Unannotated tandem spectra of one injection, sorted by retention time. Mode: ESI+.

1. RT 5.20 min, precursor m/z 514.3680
447.2954 | 100,
131.0757 | 86,
259.1844 | 21,
103.0814 | 15,
287.1793 | 8,
132.0795 | 7,
189.1163 | 6,
117.0961 | 6,
175.1380 | 4

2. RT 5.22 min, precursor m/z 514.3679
447.2955 | 100,
131.0755 | 77,
259.1852 | 30,
103.0809 | 16,
287.1795 | 9,
112.1177 | 8,
132.0793 | 7,
146.1019 | 6,
189.1172 | 5,
260.1882 | 5

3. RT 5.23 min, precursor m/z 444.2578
138.0966 | 100,
251.1795 | 50,
124.0807 | 41,
140.1122 | 37,
444.2512 | 21,
122.0654 | 19,
253.1944 | 16,
207.1540 | 15,
139.0996 | 11,
252.1836 | 8

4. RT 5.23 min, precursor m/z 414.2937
414.2878 | 100,
221.1577 | 69,
85.0346 | 47,
203.1486 | 36,
185.1368 | 32,
144.1062 | 29,
119.0910 | 28,
175.1512 | 25,
161.1377 | 21,
121.1068 | 20

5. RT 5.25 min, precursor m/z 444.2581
138.0964 | 100,
251.1793 | 40,
124.0811 | 39,
140.1118 | 35,
122.0658 | 19,
207.1540 | 17,
444.2520 | 14,
253.1962 | 14,
139.0993 | 10,
279.1723 | 8

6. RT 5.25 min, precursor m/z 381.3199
346.2781 | 100,
379.2486 | 55,
363.3049 | 45,
72.0873 | 36,
119.0900 | 31,
105.0760 | 30,
344.2638 | 29,
131.0911 | 26,
159.1235 | 25,
364.2912 | 24

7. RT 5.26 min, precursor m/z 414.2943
85.0348 | 100,
221.1585 | 35,
144.1071 | 28,
147.1222 | 25,
175.1528 | 18,
107.0912 | 17,
137.1017 | 17,
203.1468 | 17,
159.1219 | 16,
119.0912 | 16

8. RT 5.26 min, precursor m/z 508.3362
312.1999 | 100,
287.1695 | 43,
344.2268 | 40,
245.1587 | 34,
390.2343 | 31,
330.2092 | 30,
258.1895 | 25,
313.2003 | 24,
506.3236 | 21,
149.1018 | 19

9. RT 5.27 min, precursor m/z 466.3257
466.3188 | 100,
305.2145 | 68,
123.0494 | 66,
85.0345 | 39,
407.2461 | 15,
277.2199 | 15,
306.2175 | 13,
144.1070 | 11,
163.0808 | 6,
124.0521 | 5

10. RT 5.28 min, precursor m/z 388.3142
85.0348 | 100,
388.3095 | 99,
355.2662 | 78,
159.1224 | 59,
386.3651 | 47,
133.1066 | 38,
147.1216 | 36,
145.1064 | 34,
275.2044 | 34,
311.2273 | 34

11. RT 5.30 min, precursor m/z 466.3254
466.3186 | 100,
123.0493 | 92,
305.2149 | 85,
85.0343 | 50,
277.2203 | 20,
306.2191 | 18,
144.1074 | 14,
407.2466 | 13,
124.0525 | 9,
163.0808 | 6

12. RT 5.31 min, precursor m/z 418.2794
146.1011 | 100,
295.1480 | 67,
112.1175 | 59,
259.1845 | 55,
166.0903 | 14,
260.1861 | 13,
147.1050 | 12,
130.0703 | 12,
296.1502 | 11,
119.0919 | 10

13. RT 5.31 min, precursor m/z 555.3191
555.3110 | 100,
189.1691 | 14,
130.0547 | 14,
144.1064 | 9,
85.0341 | 9,
333.2104 | 9,
119.0903 | 7,
133.1060 | 6,
164.0419 | 6,
122.0330 | 5

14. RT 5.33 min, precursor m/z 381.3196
346.2775 | 100,
363.3039 | 86,
163.0803 | 55,
151.0803 | 53,
275.2042 | 40,
292.2309 | 33,
347.2812 | 20,
257.1949 | 18,
135.0850 | 18,
364.3065 | 17

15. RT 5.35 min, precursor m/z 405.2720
355.2670 | 100,
159.1220 | 85,
145.1072 | 48,
161.1374 | 43,
135.1212 | 39,
147.1206 | 37,
133.1059 | 36,
121.1067 | 32,
353.2510 | 31,
119.0910 | 30

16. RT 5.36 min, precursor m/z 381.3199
346.2776 | 100,
363.3035 | 93,
151.0803 | 58,
163.0803 | 52,
275.2042 | 39,
292.2313 | 32,
347.2799 | 22,
364.3058 | 21,
135.0859 | 20,
257.1932 | 16

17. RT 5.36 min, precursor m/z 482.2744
176.1115 | 100,
289.1947 | 86,
335.1923 | 52,
353.2018 | 40,
188.1481 | 40,
158.1013 | 35,
290.1990 | 23,
169.1385 | 22,
86.1024 | 20,
245.1689 | 19

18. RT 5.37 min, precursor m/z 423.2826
130.0700 | 100,
405.2641 | 40,
341.2523 | 34,
168.1057 | 33,
180.1060 | 26,
147.1211 | 26,
130.0914 | 26,
159.1212 | 22,
145.1056 | 20,
323.2417 | 20

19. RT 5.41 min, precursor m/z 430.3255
85.0347 | 100,
287.2249 | 64,
325.2410 | 34,
355.2671 | 28,
223.2102 | 19,
144.1078 | 19,
356.2709 | 15,
135.1214 | 14,
353.2351 | 12,
205.1986 | 12

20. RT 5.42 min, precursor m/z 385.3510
350.3086 | 100,
367.3337 | 58,
383.2450 | 38,
351.3123 | 18,
368.3361 | 11,
72.0879 | 11,
385.3458 | 8,
121.1065 | 8,
332.2986 | 8,
95.0909 | 8

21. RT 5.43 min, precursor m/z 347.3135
299.0350 | 100,
241.0467 | 87,
258.0076 | 46,
345.0393 | 33,
300.0356 | 19,
330.2834 | 14,
133.1051 | 13,
72.0881 | 11,
95.0913 | 11,
135.1225 | 11

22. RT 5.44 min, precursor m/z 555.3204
333.2104 | 100,
85.0344 | 93,
130.0916 | 60,
144.1073 | 58,
189.1680 | 39,
274.1147 | 39,
183.0701 | 32,
122.0321 | 30,
119.0905 | 29,
203.1838 | 28

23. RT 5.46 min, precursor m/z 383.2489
383.2439 | 100,
346.2787 | 15,
350.3085 | 15,
363.3051 | 14,
95.0920 | 6,
72.0878 | 6,
367.3312 | 6,
126.0971 | 6,
145.1056 | 5,
201.1683 | 5

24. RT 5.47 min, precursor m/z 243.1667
147.1215 | 100,
157.1059 | 64,
105.0747 | 57,
175.1157 | 53,
165.1314 | 51,
119.0909 | 42,
133.1063 | 34,
81.0760 | 33,
107.0907 | 32,
123.1219 | 31

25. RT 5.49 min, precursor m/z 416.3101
85.0344 | 100,
259.1945 | 59,
397.3130 | 47,
177.1698 | 35,
144.1072 | 30,
297.2099 | 28,
195.1781 | 20,
121.1065 | 20,
213.1689 | 18,
145.1063 | 18

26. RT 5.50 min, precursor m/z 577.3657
577.3576 | 100,
505.3362 | 31,
506.3397 | 9,
507.3421 | 1

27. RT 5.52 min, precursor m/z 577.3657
577.3578 | 100,
505.3370 | 36,
506.3406 | 9,
507.3429 | 2

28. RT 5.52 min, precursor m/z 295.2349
123.0495 | 100,
121.1066 | 19,
135.1223 | 18,
93.0756 | 15,
174.0946 | 15,
277.2212 | 13,
147.1222 | 12,
203.1160 | 12,
81.0767 | 11,
95.0912 | 10

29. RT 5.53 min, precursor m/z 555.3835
131.0755 | 100,
103.0808 | 23,
455.3146 | 17,
117.0966 | 7,
132.0789 | 6,
277.0914 | 5,
189.1158 | 5,
456.3197 | 4

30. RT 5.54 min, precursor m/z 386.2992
95.0914 | 100,
109.1069 | 84,
183.1791 | 55,
165.1690 | 44,
144.1074 | 28,
123.1218 | 22,
83.0913 | 21,
81.0761 | 19,
85.0346 | 13,
97.1070 | 10

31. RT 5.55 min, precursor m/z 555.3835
131.0758 | 100,
103.0810 | 22,
455.3147 | 9,
277.0915 | 8,
117.0965 | 7,
132.0789 | 6,
189.1166 | 5,
553.3379 | 5,
144.1068 | 5,
85.0352 | 4

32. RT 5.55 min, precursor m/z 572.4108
131.0755 | 100,
505.3370 | 61,
103.0810 | 15,
132.0789 | 9,
189.1169 | 7,
117.0962 | 7,
175.1386 | 6

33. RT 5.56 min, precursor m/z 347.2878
95.0915 | 100,
279.2350 | 88,
109.1067 | 83,
261.2251 | 65,
121.1061 | 64,
81.0761 | 64,
135.1214 | 56,
107.0912 | 45,
123.1213 | 40,
93.0765 | 34

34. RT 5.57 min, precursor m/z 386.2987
386.2931 | 100,
95.0912 | 76,
109.1069 | 63,
183.1795 | 37,
165.1688 | 31,
123.1222 | 20,
144.1067 | 17,
81.0760 | 15,
83.0914 | 12,
85.0348 | 9

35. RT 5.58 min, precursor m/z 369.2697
334.3126 | 100,
367.2478 | 59,
351.3430 | 40,
81.0761 | 35,
145.1069 | 31,
107.0915 | 30,
159.1192 | 28,
133.1064 | 25,
95.0920 | 24,
135.1221 | 22

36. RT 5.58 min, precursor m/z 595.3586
180.1068 | 100,
303.1743 | 51,
181.1098 | 12,
304.1774 | 10,
343.1687 | 6,
468.2520 | 6,
124.0806 | 5,
344.1750 | 5,
470.2667 | 4

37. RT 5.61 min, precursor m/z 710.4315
227.1434 | 100,
326.2112 | 53,
199.1488 | 52,
100.1182 | 46,
187.1126 | 37,
468.2856 | 31,
710.4380 | 28,
522.3322 | 25,
409.2488 | 24,
337.1909 | 20

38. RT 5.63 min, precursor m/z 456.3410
456.3343 | 100,
85.0346 | 38,
277.2201 | 27,
135.1222 | 13,
121.1064 | 11,
144.1067 | 10,
149.1011 | 9,
379.2506 | 9,
361.2409 | 7,
149.1374 | 6

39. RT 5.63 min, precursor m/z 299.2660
95.0915 | 100,
109.1064 | 69,
121.1063 | 55,
107.0911 | 52,
81.0757 | 48,
135.1219 | 45,
97.1070 | 45,
147.1216 | 45,
119.0919 | 44,
133.1064 | 40

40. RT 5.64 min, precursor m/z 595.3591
180.1066 | 100,
303.1740 | 17,
181.1099 | 11,
305.1890 | 4

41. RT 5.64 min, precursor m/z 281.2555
95.0916 | 100,
81.0760 | 69,
133.1071 | 58,
109.1061 | 56,
119.0905 | 49,
135.1224 | 47,
147.1223 | 46,
121.1065 | 42,
93.0755 | 41,
97.1076 | 40

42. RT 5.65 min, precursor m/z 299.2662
95.0916 | 100,
81.0763 | 64,
109.1062 | 57,
133.1065 | 53,
121.1064 | 53,
93.0755 | 45,
83.0917 | 44,
107.0915 | 41,
135.1219 | 41,
97.1068 | 38

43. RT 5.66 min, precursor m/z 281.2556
95.0912 | 100,
133.1067 | 69,
121.1063 | 66,
81.0761 | 65,
109.1072 | 64,
147.1217 | 60,
135.1220 | 57,
93.0760 | 55,
107.0908 | 52,
119.0910 | 52

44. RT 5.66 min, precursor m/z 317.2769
95.0914 | 100,
109.1068 | 72,
121.1063 | 69,
133.1063 | 68,
135.1223 | 67,
147.1219 | 62,
83.0919 | 60,
97.1069 | 59,
81.0763 | 55,
107.0909 | 48

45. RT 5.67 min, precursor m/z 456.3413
456.3347 | 100,
85.0346 | 37,
277.2202 | 28,
121.1068 | 16,
149.1004 | 16,
135.1222 | 15,
144.1082 | 14,
361.2409 | 10,
379.2540 | 9,
149.1382 | 8

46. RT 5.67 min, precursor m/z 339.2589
228.0522 | 100,
229.0546 | 14,
180.1075 | 8,
337.2423 | 5,
109.1070 | 5,
135.1229 | 5,
107.0916 | 5,
95.0933 | 4,
242.0749 | 4

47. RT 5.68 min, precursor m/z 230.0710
230.0679 | 100,
202.0368 | 90,
169.0574 | 38,
158.0658 | 35,
174.0423 | 23,
130.0340 | 15,
197.0879 | 10,
156.0852 | 10,
203.0400 | 8,
170.0634 | 8

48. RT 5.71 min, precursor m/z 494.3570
494.3505 | 100,
333.2464 | 57,
123.0495 | 50,
85.0347 | 30,
334.2491 | 15,
435.2767 | 13,
305.2510 | 13,
144.1072 | 9,
124.0527 | 5,
436.2807 | 4

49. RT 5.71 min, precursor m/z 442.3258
442.3229 | 100,
85.0347 | 85,
249.1895 | 37,
144.1072 | 27,
121.1067 | 18,
137.1012 | 12,
133.1066 | 11,
147.1217 | 11,
213.1682 | 10,
149.1006 | 10

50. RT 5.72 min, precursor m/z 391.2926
355.2665 | 100,
159.1220 | 55,
161.1376 | 39,
147.1224 | 36,
133.1062 | 33,
373.2776 | 32,
337.2553 | 31,
199.1533 | 30,
356.2682 | 30,
309.2614 | 26

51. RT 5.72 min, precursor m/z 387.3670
352.3253 | 100,
369.2829 | 94,
159.1211 | 66,
355.2659 | 54,
145.1065 | 53,
147.1227 | 46,
133.1069 | 45,
353.2502 | 43,
369.3513 | 43,
353.3286 | 29

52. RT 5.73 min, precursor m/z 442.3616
442.3556 | 100,
85.0346 | 56,
144.1068 | 12,
109.1066 | 4,
95.0912 | 4,
147.1225 | 3,
263.2409 | 3,
121.1065 | 3,
249.1891 | 3,
83.0923 | 3

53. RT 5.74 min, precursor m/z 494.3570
494.3500 | 100,
333.2461 | 65,
123.0494 | 51,
85.0347 | 31,
334.2492 | 15,
435.2777 | 14,
305.2520 | 13,
144.1068 | 8,
436.2807 | 4,
306.2538 | 4

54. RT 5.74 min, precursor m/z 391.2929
355.2667 | 100,
159.1218 | 92,
133.1066 | 56,
161.1375 | 45,
135.1224 | 33,
145.1059 | 33,
147.1222 | 32,
373.2782 | 32,
199.1522 | 31,
119.0895 | 31

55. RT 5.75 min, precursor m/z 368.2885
85.0345 | 100,
159.1223 | 92,
133.1069 | 54,
368.2845 | 51,
161.1372 | 45,
145.1069 | 44,
147.1218 | 36,
95.0910 | 36,
213.1679 | 34,
199.1526 | 32

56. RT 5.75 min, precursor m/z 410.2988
410.2934 | 100,
189.1686 | 64,
133.1065 | 39,
119.0907 | 38,
163.1530 | 27,
147.1216 | 17,
109.1084 | 16,
107.0912 | 14,
207.1797 | 14,
190.1711 | 12

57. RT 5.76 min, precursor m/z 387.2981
369.2814 | 100,
159.1219 | 96,
147.1220 | 67,
161.1374 | 66,
133.1061 | 54,
135.1222 | 43,
119.0911 | 41,
199.1526 | 39,
213.1684 | 39,
145.1062 | 37

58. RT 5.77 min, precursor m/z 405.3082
369.2824 | 100,
159.1216 | 65,
161.1376 | 63,
147.1221 | 55,
135.1223 | 39,
173.1380 | 34,
133.1063 | 33,
337.2560 | 31,
177.1328 | 30,
199.1524 | 28

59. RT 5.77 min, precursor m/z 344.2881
85.0347 | 100,
95.0907 | 20,
165.0215 | 15,
144.1062 | 15,
285.2109 | 13,
109.1062 | 13,
135.1216 | 12,
166.0264 | 12,
149.1379 | 12,
279.2338 | 10

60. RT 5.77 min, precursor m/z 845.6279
369.2819 | 100,
387.2927 | 70,
370.2852 | 26,
388.2950 | 20,
337.2562 | 15,
355.2665 | 12,
807.9983 | 7,
357.2819 | 6,
161.1368 | 5,
159.1213 | 5

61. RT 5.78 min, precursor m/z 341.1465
165.0231 | 100,
283.0645 | 43,
85.0340 | 40,
183.0345 | 22,
121.1068 | 15,
166.0253 | 12,
95.0918 | 11,
109.1101 | 10,
123.1226 | 10,
107.0922 | 8

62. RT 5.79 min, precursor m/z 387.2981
159.1218 | 100,
161.1366 | 78,
369.2825 | 67,
147.1216 | 60,
133.1060 | 53,
149.1375 | 46,
145.1058 | 45,
135.1221 | 43,
173.1369 | 42,
119.0919 | 40

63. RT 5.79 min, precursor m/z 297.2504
95.0912 | 100,
279.2360 | 94,
135.1224 | 66,
107.0907 | 65,
81.0762 | 63,
109.1067 | 59,
121.1063 | 58,
93.0749 | 52,
79.0605 | 39,
133.1051 | 37

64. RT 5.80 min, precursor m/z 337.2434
283.0641 | 100,
335.2213 | 32,
321.2608 | 20,
95.0922 | 10,
119.0892 | 6,
105.0773 | 6,
133.1043 | 6,
134.1126 | 5,
251.1843 | 5,
107.0914 | 5

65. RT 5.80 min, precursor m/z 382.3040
382.2983 | 100,
85.0348 | 66,
109.1068 | 27,
144.1067 | 26,
123.1221 | 18,
255.1616 | 11,
95.0916 | 10,
161.1377 | 9,
147.1240 | 9,
135.1214 | 8

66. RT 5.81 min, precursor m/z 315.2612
95.0911 | 100,
81.0765 | 81,
109.1066 | 79,
121.1061 | 52,
135.1219 | 45,
93.0761 | 44,
161.1375 | 36,
107.0907 | 33,
147.1217 | 31,
123.1217 | 31

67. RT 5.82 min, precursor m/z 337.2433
283.0655 | 100,
335.2219 | 57,
321.2627 | 42,
284.0703 | 20,
159.1237 | 19,
238.1144 | 17,
81.0750 | 15,
259.1184 | 14,
119.0929 | 14,
161.1369 | 14

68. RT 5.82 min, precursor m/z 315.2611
95.0912 | 100,
81.0762 | 80,
109.1065 | 74,
121.1057 | 70,
93.0762 | 56,
147.1219 | 50,
133.1066 | 48,
107.0907 | 48,
161.1380 | 37,
135.1210 | 36

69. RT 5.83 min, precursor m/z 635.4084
563.3775 | 100,
564.3803 | 31,
565.3839 | 6,
131.0756 | 5

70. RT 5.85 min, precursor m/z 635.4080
635.3989 | 100,
563.3781 | 18,
564.3816 | 5,
565.3860 | 1

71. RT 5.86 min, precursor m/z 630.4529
131.0755 | 100,
563.3781 | 33,
103.0817 | 13,
189.1176 | 9,
117.0966 | 9,
132.0783 | 9,
175.1375 | 6,
247.1580 | 4

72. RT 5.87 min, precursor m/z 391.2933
309.2612 | 100,
145.1062 | 56,
355.2666 | 56,
337.2558 | 24,
310.2645 | 23,
199.1522 | 21,
149.1377 | 21,
215.1837 | 21,
147.1216 | 19,
201.1686 | 16

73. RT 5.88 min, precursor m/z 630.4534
131.0753 | 100,
563.3782 | 38,
103.0805 | 17,
189.1165 | 12,
175.1379 | 9,
117.0961 | 8,
247.1573 | 6,
132.0791 | 6,
355.2650 | 4

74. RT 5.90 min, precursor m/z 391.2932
309.2611 | 100,
145.1060 | 62,
355.2664 | 54,
149.1370 | 27,
199.1528 | 25,
310.2642 | 24,
337.2556 | 23,
215.1834 | 22,
147.1216 | 21,
213.1680 | 19

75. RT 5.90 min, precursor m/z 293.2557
95.0912 | 100,
81.0762 | 83,
109.1071 | 44,
67.0610 | 29,
107.0908 | 26,
93.0764 | 24,
131.0911 | 23,
149.1375 | 22,
121.1062 | 21,
173.1373 | 20

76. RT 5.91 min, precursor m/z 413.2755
413.2700 | 100,
159.1218 | 23,
161.1370 | 19,
145.1060 | 19,
335.1917 | 19,
397.3129 | 17,
121.1067 | 17,
353.2045 | 14,
147.1227 | 14,
109.1077 | 14

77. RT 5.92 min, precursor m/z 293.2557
95.0915 | 100,
81.0763 | 79,
109.1059 | 42,
93.0760 | 34,
67.0613 | 25,
107.0911 | 25,
135.1216 | 21,
121.1063 | 20,
149.1371 | 17,
79.0609 | 17

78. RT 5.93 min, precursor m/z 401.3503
383.3340 | 100,
161.1378 | 61,
147.1220 | 53,
135.1219 | 48,
149.1376 | 45,
133.1065 | 37,
215.1847 | 37,
121.1067 | 34,
201.1680 | 34,
365.3234 | 34

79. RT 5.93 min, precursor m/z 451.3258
367.2202 | 100,
267.2100 | 79,
204.1785 | 70,
335.1923 | 58,
353.2041 | 52,
385.2283 | 28,
349.2057 | 26,
353.2471 | 24,
290.2190 | 24,
276.1990 | 21

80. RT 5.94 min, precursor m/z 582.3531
146.0652 | 100,
192.0706 | 65,
174.0597 | 60,
175.0636 | 9,
193.0733 | 8,
355.2664 | 8,
147.0684 | 8

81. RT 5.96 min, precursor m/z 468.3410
468.3343 | 100,
85.0344 | 35,
275.2055 | 33,
133.1064 | 21,
159.1232 | 15,
147.1215 | 15,
144.1075 | 14,
149.1377 | 13,
161.1382 | 12,
149.1015 | 11

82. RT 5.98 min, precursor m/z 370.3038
85.0345 | 100,
370.2989 | 76,
355.2659 | 61,
144.1078 | 22,
213.1686 | 21,
311.2247 | 20,
107.0897 | 19,
147.1219 | 19,
121.1075 | 17,
161.1361 | 16

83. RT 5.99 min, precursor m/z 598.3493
208.0649 | 100,
162.0600 | 98,
190.0542 | 58,
355.2667 | 55,
356.2696 | 19,
209.0681 | 14,
163.0635 | 13,
191.0578 | 8,
337.2561 | 6

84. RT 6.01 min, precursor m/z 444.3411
85.0342 | 100,
287.2260 | 62,
325.2405 | 29,
144.1072 | 24,
205.1993 | 20,
223.2097 | 17,
151.0809 | 16,
353.2357 | 15,
288.2302 | 14,
135.1217 | 12

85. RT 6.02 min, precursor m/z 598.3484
162.0601 | 100,
208.0649 | 97,
355.2657 | 67,
190.0548 | 59,
356.2693 | 21,
146.0649 | 16,
209.0682 | 14,
163.0624 | 12,
191.0576 | 7,
462.2692 | 6

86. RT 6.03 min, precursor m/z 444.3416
85.0346 | 100,
444.3351 | 97,
151.0805 | 37,
191.1111 | 30,
287.2245 | 28,
144.1067 | 22,
325.2410 | 20,
135.1223 | 18,
223.2123 | 14,
149.1381 | 14

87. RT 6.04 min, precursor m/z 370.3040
85.0345 | 100,
144.1074 | 18,
311.2244 | 16,
355.2669 | 14,
368.2521 | 11,
191.1830 | 10,
121.1068 | 9,
107.0917 | 8,
135.1215 | 8,
95.0922 | 8

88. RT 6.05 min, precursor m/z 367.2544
350.3091 | 100,
85.0342 | 65,
365.2311 | 31,
351.3096 | 11,
135.1213 | 11,
107.0927 | 9,
144.1050 | 8,
349.2426 | 8,
304.3026 | 7,
72.0886 | 7

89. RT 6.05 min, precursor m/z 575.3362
271.1843 | 100,
299.1783 | 42,
319.1870 | 29,
272.1877 | 21,
412.2617 | 14,
300.1812 | 12,
172.1200 | 12,
229.1592 | 10,
347.1839 | 10,
158.1014 | 8

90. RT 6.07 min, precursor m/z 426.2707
285.2456 | 100,
286.2511 | 19,
254.2526 | 19,
159.1216 | 18,
123.0497 | 15,
161.1371 | 14,
135.0869 | 14,
149.1012 | 13,
175.1168 | 12,
147.1237 | 11

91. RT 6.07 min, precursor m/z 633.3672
633.3579 | 100,
130.0917 | 11,
85.0349 | 11,
563.3763 | 8,
144.1073 | 7,
274.1165 | 5,
411.2549 | 5,
164.0428 | 4,
122.0325 | 4,
131.0902 | 3

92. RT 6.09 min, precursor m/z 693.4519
621.4197 | 100,
622.4211 | 31,
623.4252 | 8,
131.0757 | 7,
305.2156 | 5,
367.2499 | 5

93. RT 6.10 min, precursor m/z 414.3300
414.3239 | 100,
95.0914 | 48,
109.1065 | 26,
211.2099 | 25,
193.1993 | 23,
137.1388 | 20,
123.1221 | 19,
147.1222 | 19,
81.0764 | 18,
119.0914 | 14

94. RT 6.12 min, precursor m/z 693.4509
693.4407 | 100,
621.4216 | 10,
622.4233 | 3,
305.2149 | 1,
131.0756 | 1,
623.4268 | 1

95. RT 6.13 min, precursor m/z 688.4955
131.0756 | 100,
621.4197 | 21,
103.0807 | 17,
189.1164 | 12,
117.0958 | 9,
132.0794 | 8,
247.1589 | 6,
175.1375 | 5

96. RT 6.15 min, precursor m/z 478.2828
271.1840 | 100,
158.1015 | 48,
124.1174 | 23,
272.1878 | 20,
206.1047 | 14,
172.1208 | 13,
299.1788 | 9,
159.1052 | 8,
319.1861 | 7,
283.2051 | 7

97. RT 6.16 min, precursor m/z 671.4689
131.0753 | 100,
103.0812 | 18,
357.2831 | 12,
117.0962 | 11,
132.0785 | 8,
189.1156 | 7,
277.2216 | 5,
175.1380 | 5,
358.2829 | 4

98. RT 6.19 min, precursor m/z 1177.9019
357.2822 | 100,
358.2853 | 30,
375.2924 | 23,
785.5937 | 19,
786.5969 | 11,
376.2957 | 6,
339.2717 | 6

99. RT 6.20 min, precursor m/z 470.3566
470.3500 | 100,
85.0346 | 35,
277.2202 | 34,
135.1223 | 13,
144.1070 | 12,
121.1064 | 12,
379.2505 | 11,
361.2399 | 8,
259.2096 | 7,
278.2232 | 7

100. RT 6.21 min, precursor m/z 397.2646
397.2592 | 100,
85.0344 | 17,
357.2825 | 16,
135.1220 | 5,
147.1218 | 5,
358.2862 | 5,
161.1378 | 4,
215.1829 | 4,
107.0909 | 4,
133.1054 | 4

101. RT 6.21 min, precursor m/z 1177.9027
357.2821 | 100,
358.2852 | 26,
375.2924 | 18,
785.5934 | 13,
786.5971 | 7,
339.2715 | 5,
376.2961 | 5

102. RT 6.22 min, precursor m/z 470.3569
470.3503 | 100,
85.0346 | 52,
277.2203 | 34,
135.1227 | 16,
121.1062 | 15,
144.1070 | 15,
379.2509 | 11,
361.2407 | 8,
149.1378 | 8,
147.1223 | 8

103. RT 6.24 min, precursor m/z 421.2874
149.1013 | 100,
149.1386 | 11,
150.1046 | 10,
189.1329 | 10,
133.1064 | 10,
357.2786 | 9,
135.1225 | 8,
173.1385 | 7,
203.1505 | 7,
121.1085 | 6

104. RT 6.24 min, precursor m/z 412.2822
357.2826 | 100,
397.3114 | 32,
119.0912 | 23,
159.1221 | 23,
161.1362 | 20,
133.1068 | 19,
145.1080 | 19,
358.2841 | 18,
109.1063 | 17,
215.1823 | 16

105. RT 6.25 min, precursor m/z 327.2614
135.1222 | 100,
121.1067 | 99,
277.2198 | 97,
93.0754 | 59,
147.1217 | 53,
107.0916 | 49,
133.1067 | 48,
95.0911 | 48,
81.0767 | 44,
149.1380 | 41

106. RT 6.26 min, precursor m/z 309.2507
121.1062 | 100,
135.1220 | 96,
133.1067 | 69,
277.2203 | 64,
93.0758 | 63,
81.0759 | 59,
95.0914 | 56,
147.1216 | 55,
107.0912 | 51,
259.2102 | 45

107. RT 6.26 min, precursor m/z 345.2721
277.2205 | 100,
135.1222 | 61,
121.1066 | 53,
259.2100 | 25,
133.1065 | 23,
107.0909 | 22,
149.1373 | 22,
147.1217 | 21,
93.0756 | 20,
95.0914 | 17

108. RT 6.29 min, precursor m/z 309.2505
266.0368 | 100,
135.1219 | 52,
121.1059 | 44,
238.0417 | 37,
220.0330 | 33,
93.0767 | 32,
248.0282 | 32,
95.0921 | 31,
133.1059 | 31,
277.2198 | 28

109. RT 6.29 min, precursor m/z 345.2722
277.2200 | 100,
135.1218 | 67,
121.1063 | 63,
107.0918 | 32,
259.2091 | 29,
149.1377 | 28,
133.1064 | 25,
147.1213 | 25,
151.1178 | 22,
95.0910 | 22

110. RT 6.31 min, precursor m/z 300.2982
282.2833 | 100,
252.2731 | 49,
264.2708 | 44,
283.2848 | 23,
265.2743 | 10,
95.0910 | 10,
93.0768 | 10,
81.0780 | 8,
253.2759 | 7,
109.1066 | 7

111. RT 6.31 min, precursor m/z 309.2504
123.0493 | 100,
266.0373 | 63,
248.0269 | 30,
238.0414 | 28,
240.0575 | 20,
220.0329 | 17,
202.0212 | 12,
222.0489 | 11,
204.0376 | 10,
230.0168 | 10

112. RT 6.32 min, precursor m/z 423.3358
149.1016 | 100,
123.0496 | 24,
137.0654 | 16,
189.1327 | 14,
150.1043 | 10,
163.0815 | 9,
203.1473 | 7,
149.1365 | 7,
121.1060 | 6,
95.0920 | 6

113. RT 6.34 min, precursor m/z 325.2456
279.2355 | 100,
307.2301 | 59,
195.1420 | 34,
153.0957 | 30,
155.1117 | 18,
280.2401 | 14,
251.2407 | 12,
209.1593 | 11,
121.1080 | 10,
223.1736 | 9

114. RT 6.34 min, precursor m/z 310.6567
266.0368 | 100,
248.0267 | 41,
238.0431 | 39,
123.0495 | 37,
240.0582 | 24,
222.0480 | 19,
284.0476 | 19,
220.0332 | 19,
204.0391 | 18,
202.0217 | 15

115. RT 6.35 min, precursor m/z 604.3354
214.0519 | 100,
604.3265 | 81,
413.2697 | 35,
215.0544 | 11,
414.2750 | 10,
355.2645 | 7,
192.0696 | 6,
431.2793 | 5

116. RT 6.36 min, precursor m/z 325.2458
279.2360 | 100,
307.2300 | 47,
153.0957 | 33,
195.1424 | 32,
155.1120 | 16,
280.2393 | 14,
223.1745 | 12,
209.1586 | 9,
308.2345 | 9,
139.1168 | 8

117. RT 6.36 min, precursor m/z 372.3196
85.0349 | 100,
372.3148 | 75,
189.1312 | 40,
149.1010 | 35,
357.2781 | 26,
144.1088 | 21,
95.0915 | 17,
135.1213 | 17,
313.2432 | 15,
147.1209 | 15

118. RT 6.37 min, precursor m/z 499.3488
497.3149 | 100,
497.8060 | 34,
461.2931 | 22,
333.2409 | 14,
461.7987 | 12,
496.3064 | 7,
95.0919 | 6,
131.0728 | 5

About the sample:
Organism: Mus musculus
Acquired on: impact
Study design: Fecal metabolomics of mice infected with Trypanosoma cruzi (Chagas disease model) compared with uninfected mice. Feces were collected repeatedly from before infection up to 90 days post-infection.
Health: Chagas disease (infected)
Treatment: Trypanosoma cruzi infection (CL+Luc)
Material: feces
Infection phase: post
Time: day 24 post-infection
Method: LC-MS C18 positive ESI, maXis Impact
Extract: 50% methanol
Latitude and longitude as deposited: 32.84 N, 117.26 W
